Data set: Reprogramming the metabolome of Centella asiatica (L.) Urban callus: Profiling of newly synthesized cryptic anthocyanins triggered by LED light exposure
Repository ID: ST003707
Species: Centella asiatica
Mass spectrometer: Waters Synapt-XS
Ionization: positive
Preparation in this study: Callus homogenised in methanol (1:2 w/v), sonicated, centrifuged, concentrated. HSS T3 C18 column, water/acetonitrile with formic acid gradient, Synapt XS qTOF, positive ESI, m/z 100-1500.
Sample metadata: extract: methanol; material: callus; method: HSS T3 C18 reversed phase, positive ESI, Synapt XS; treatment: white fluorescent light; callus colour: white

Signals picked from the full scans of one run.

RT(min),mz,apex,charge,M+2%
1.52,412.212,4.1e2,-,-
1.53,233.130,4.7e2,-,-
1.53,241.171,2.7e2,-,-
1.53,189.138,8.1e2,-,-
1.53,194.142,6.5e2,-,-
1.53,237.152,3.0e2,-,-
1.53,276.164,2.5e2,-,-
1.54,234.115,5.3e2,-,-
1.54,298.135,4.0e2,-,-
1.54,276.161,2.6e2,-,-
1.56,249.078,3.1e2,-,-
1.56,213.103,2.7e2,-,-
1.57,294.175,5.6e2,-,-
1.57,361.182,2.4e2,-,-
1.57,383.173,7.0e2,-,-
1.57,426.230,6.3e2,-,-
1.57,333.082,3.5e2,-,-
1.57,231.066,3.0e2,-,-
1.58,286.112,7.6e2,-,-
1.58,203.098,6.4e2,-,-
1.58,235.133,3.9e2,-,-
1.58,289.111,2.6e2,-,-
1.58,289.116,2.4e2,-,-
1.58,317.115,3.0e2,1,-
1.59,226.170,3.0e2,-,-
1.59,337.135,2.5e2,-,-
1.59,292.106,5.6e2,-,-
1.59,163.070,3.3e2,-,-
1.59,393.114,3.3e2,-,-
1.59,325.131,2.9e2,-,-
1.59,363.096,6.3e2,1,-
1.59,505.286,4.9e2,-,-
1.59,325.138,3.6e2,-,-
1.59,370.235,2.8e2,-,-
1.59,202.122,2.5e2,-,-
1.59,342.201,2.4e2,-,-
1.60,347.120,5.3e2,-,-
1.60,283.104,3.2e2,-,-
1.60,147.087,2.9e2,-,-
1.60,314.203,5.4e2,1,-
1.60,418.236,4.3e2,-,-
1.60,182.097,3.3e2,-,-
1.61,271.178,6.4e2,-,-
1.61,276.130,4.4e2,-,-
1.61,272.122,5.1e2,-,-
1.61,176.051,5.0e2,-,-
1.61,317.121,3.0e2,-,-
1.61,264.130,2.5e2,-,-
1.61,176.140,4.0e2,-,-
1.62,284.145,8.1e2,-,-
1.62,190.119,2.8e2,-,-
1.62,204.102,5.4e2,-,-
1.62,235.137,4.7e2,-,-
1.63,187.120,3.2e2,-,-
1.63,504.209,5.5e2,1,-
1.63,224.146,2.9e2,-,-
1.64,361.179,3.1e2,-,-
1.64,280.120,2.4e2,-,-
1.65,311.146,4.9e2,-,-
1.65,342.166,3.7e2,-,-
1.65,277.106,3.7e2,-,-
1.65,264.163,2.6e2,-,-
1.65,447.176,5.0e2,-,-
1.65,233.167,3.1e2,-,-
1.66,361.180,2.8e2,-,-
1.66,224.142,2.5e2,-,-
1.66,247.144,8.6e2,-,-
1.66,190.123,4.2e2,-,-
1.66,219.148,2.4e2,-,-
1.67,385.131,4.0e2,-,-
1.67,208.077,2.3e2,-,-
1.67,235.134,2.9e2,-,-
1.67,369.157,2.8e2,-,-
1.67,423.231,2.4e2,-,-
1.69,253.139,4.3e2,-,-
1.71,235.137,2.9e2,-,-
1.71,396.163,3.5e2,-,-
1.72,348.200,3.5e2,-,-
1.73,312.155,2.8e2,-,-
1.73,233.131,2.4e2,-,-
1.74,354.307,2.7e2,-,-
1.75,214.133,3.0e2,-,-
1.75,171.162,2.5e2,-,-
1.75,288.170,2.3e2,-,-
1.76,271.094,3.9e2,-,-
1.76,224.143,3.7e2,-,-
1.76,433.218,2.4e2,-,-
1.77,280.116,2.7e2,-,-
1.77,286.095,4.9e2,-,-
1.77,180.101,4.8e2,-,-
1.78,504.202,4.3e2,-,-
1.78,317.102,2.4e2,-,-
1.78,182.094,3.6e2,-,-
1.79,371.126,2.5e2,-,-
1.79,243.128,4.0e2,-,-
1.80,363.092,2.9e2,-,-
1.81,213.103,6.3e2,-,-
1.81,270.174,4.9e2,-,-
1.81,347.126,4.4e2,-,-
1.81,381.105,3.8e2,-,-
1.81,427.229,2.6e2,-,-
1.81,301.198,4.5e2,-,-
1.82,253.147,2.5e2,-,-
1.82,295.197,3.1e2,-,-
1.83,191.119,4.2e2,-,-
1.83,476.224,2.3e2,-,-
1.83,152.068,3.8e2,-,-
1.83,235.134,3.6e2,-,-
1.84,206.100,5.1e2,-,-
1.84,388.205,2.9e2,-,-
1.84,473.189,2.6e2,-,-
1.84,354.313,2.4e2,-,-
1.85,373.270,2.9e2,-,-
1.85,256.193,2.8e2,-,-
1.85,388.212,3.1e2,-,-
1.85,381.108,2.9e2,-,-
1.86,361.267,4.1e2,-,-
1.86,280.116,3.0e2,-,-
1.86,473.176,2.6e2,-,-
1.86,381.100,2.6e2,-,-
1.86,606.290,4.2e2,1,-
1.86,354.190,3.8e2,-,-
1.86,318.113,2.5e2,-,-
1.86,354.306,2.5e2,-,-
1.87,232.071,3.6e2,-,-
1.87,384.181,3.4e2,-,-
1.87,627.199,4.8e2,1,22
1.87,266.108,3.2e2,-,-
1.88,460.215,8.3e2,1,13
1.88,203.154,3.8e2,-,-
1.88,335.082,2.9e2,-,-
1.88,606.269,7.1e2,-,-
1.88,191.118,3.9e2,-,-
1.88,427.238,2.4e2,-,-
1.88,181.111,3.5e2,-,-
1.90,334.088,3.2e2,-,-
1.90,561.215,2.8e2,-,-
1.90,476.224,2.4e2,-,-
1.90,427.224,2.4e2,-,-
1.91,261.112,2.6e2,-,-
1.91,380.218,2.5e2,-,-
1.91,358.132,2.8e2,-,-
1.91,267.153,2.4e2,-,-
1.92,358.143,4.0e2,-,-
1.92,217.170,4.0e2,-,-
1.93,171.159,2.6e2,-,-
1.93,403.209,5.0e2,1,-
1.93,347.128,4.3e2,-,-
1.93,262.129,2.9e2,-,-
1.93,224.148,2.4e2,-,-
1.94,185.104,4.3e2,-,-
1.94,300.071,3.2e2,-,-
1.95,191.009,2.4e2,-,-
1.95,354.308,2.6e2,-,-
1.96,292.150,2.5e2,-,-
1.97,158.973,2.5e2,-,-
1.97,386.177,3.9e2,-,-
1.97,460.220,2.4e2,-,-
1.98,224.145,3.3e2,-,-
1.98,200.002,3.0e2,-,-
1.98,171.162,2.5e2,-,-
1.99,164.086,3.6e2,-,-
1.99,311.157,2.4e2,-,-
2.01,295.197,5.6e2,-,-
2.01,380.217,3.3e2,-,-
2.01,309.172,2.8e2,-,-
2.01,209.109,5.2e2,-,-
2.01,200.003,2.6e2,-,-
2.02,322.149,2.3e2,-,-
2.02,217.182,4.1e2,-,-
2.02,325.136,3.7e2,-,-
2.03,289.112,5.9e2,-,-
2.03,325.209,3.6e2,-,-
2.03,307.121,3.6e2,-,-
2.03,158.014,2.6e2,-,-
2.03,322.133,2.4e2,-,-
2.03,456.239,2.4e2,-,-
2.03,386.194,2.4e2,-,-
2.04,488.170,2.8e2,-,-
2.04,369.173,2.4e2,-,-
2.04,323.149,2.4e2,-,-
2.04,255.163,7.6e2,-,-
2.05,374.137,6.5e2,1,-
2.05,366.187,2.3e2,-,-
2.05,280.120,2.9e2,-,-
2.06,302.196,3.2e2,-,-
2.06,237.103,4.3e2,-,-
2.06,458.266,3.0e2,-,-
2.06,302.191,2.7e2,-,-
2.07,308.102,4.5e2,-,-
2.07,209.142,3.2e2,-,-
2.07,273.119,2.7e2,-,-
2.07,380.176,7.6e2,1,-
2.07,403.209,2.6e2,-,-
2.08,202.121,6.7e2,-,-
2.08,313.113,4.9e2,-,-
2.08,329.088,3.1e2,-,-
2.08,354.315,2.8e2,-,-
2.08,158.014,2.7e2,-,-
2.08,474.212,2.6e2,1,73
